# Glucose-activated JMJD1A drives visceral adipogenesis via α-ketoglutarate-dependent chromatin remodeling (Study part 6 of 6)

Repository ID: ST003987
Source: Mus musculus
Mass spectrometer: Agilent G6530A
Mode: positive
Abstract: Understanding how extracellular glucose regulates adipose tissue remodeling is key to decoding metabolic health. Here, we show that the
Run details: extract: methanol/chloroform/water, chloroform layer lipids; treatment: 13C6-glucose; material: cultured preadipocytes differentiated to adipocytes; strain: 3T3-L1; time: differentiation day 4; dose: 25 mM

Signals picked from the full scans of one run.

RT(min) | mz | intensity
16.32 | 114.106 | 3.7e2
16.32 | 509.493 | 3.3e2
16.32 | 283.266 | 2.8e2
16.32 | 131.163 | 2.7e2
16.32 | 134.073 | 2.3e2
16.33 | 226.198 | 3.7e2
16.33 | 241.177 | 3.3e2
16.33 | 107.070 | 3.1e2
16.33 | 139.120 | 2.8e2
16.34 | 367.373 | 2.7e2
16.37 | 172.147 | 5.6e2
16.37 | 311.312 | 4.6e2
16.37 | 101.107 | 4.4e2
16.37 | 205.141 | 3.1e2
16.37 | 285.294 | 2.2e2
16.37 | 313.326 | 2.1e2
16.38 | 188.129 | 4.3e2
16.38 | 413.265 | 3.6e2
16.38 | 105.065 | 3.4e2
16.38 | 127.082 | 2.9e2
16.39 | 535.506 | 6.6e2
16.39 | 280.160 | 4.1e2
16.39 | 388.271 | 3.4e2
16.39 | 205.146 | 2.4e2
16.40 | 901.799 | 7.5e2
16.40 | 207.163 | 4.0e2
16.40 | 253.197 | 2.4e2
16.41 | 241.173 | 3.1e2
16.41 | 347.242 | 2.7e2
16.41 | 130.084 | 2.3e2
16.42 | 419.313 | 3.0e2
16.42 | 235.169 | 2.4e2
16.43 | 111.089 | 4.5e2
16.43 | 261.149 | 4.2e2
16.44 | 150.026 | 4.9e2
16.44 | 890.806 | 3.2e2
16.44 | 297.245 | 3.0e2
16.45 | 172.150 | 5.0e2
16.45 | 163.134 | 4.3e2
16.45 | 125.071 | 3.2e2
16.45 | 331.217 | 2.5e2
16.45 | 408.217 | 2.4e2
16.48 | 183.090 | 2.8e2
16.48 | 130.087 | 2.5e2
16.49 | 102.127 | 4.9e2
16.49 | 365.360 | 4.8e2
16.49 | 269.219 | 4.6e2
16.49 | 202.145 | 3.0e2
16.49 | 109.074 | 3.0e2
16.49 | 832.773 | 2.5e2
16.50 | 203.126 | 3.1e2
16.50 | 253.211 | 2.6e2
16.50 | 434.247 | 2.6e2
16.50 | 388.265 | 2.5e2
16.51 | 829.723 | 3.2e2
16.52 | 224.129 | 4.1e2
16.52 | 207.161 | 4.1e2
16.52 | 288.288 | 2.9e2
16.52 | 128.110 | 2.3e2
16.53 | 881.798 | 2.3e2
16.54 | 101.071 | 2.6e2
16.54 | 139.074 | 2.4e2
16.55 | 237.180 | 3.5e2
16.55 | 281.209 | 2.9e2
16.55 | 163.131 | 2.7e2
16.56 | 114.092 | 3.6e2
16.56 | 551.499 | 3.4e2
16.56 | 388.271 | 3.3e2
16.56 | 282.280 | 2.8e2
16.56 | 115.076 | 2.6e2
16.56 | 324.231 | 2.3e2
16.58 | 854.792 | 3.4e2
16.58 | 901.802 | 3.0e2
16.59 | 153.092 | 2.6e2
16.60 | 892.825 | 3.9e2
16.60 | 283.265 | 3.7e2
16.60 | 226.200 | 3.6e2
16.60 | 112.075 | 2.5e2
16.61 | 855.740 | 6.5e2
16.61 | 906.816 | 3.7e2
16.61 | 133.087 | 2.8e2
16.62 | 241.174 | 3.2e2
16.62 | 165.073 | 2.9e2
16.62 | 117.094 | 2.8e2
16.62 | 287.225 | 2.6e2
16.62 | 125.069 | 2.3e2
16.63 | 300.255 | 2.1e2
16.64 | 239.146 | 2.9e2
16.64 | 794.750 | 2.6e2
16.65 | 282.276 | 2.6e2
16.65 | 882.789 | 2.4e2
16.66 | 880.812 | 3.2e2
16.66 | 373.263 | 2.8e2
16.66 | 448.280 | 2.2e2
16.67 | 296.242 | 7.0e2
16.67 | 203.123 | 3.0e2
16.69 | 281.206 | 3.2e2
16.69 | 227.199 | 2.2e2
16.70 | 172.146 | 5.4e2
16.70 | 237.180 | 3.1e2
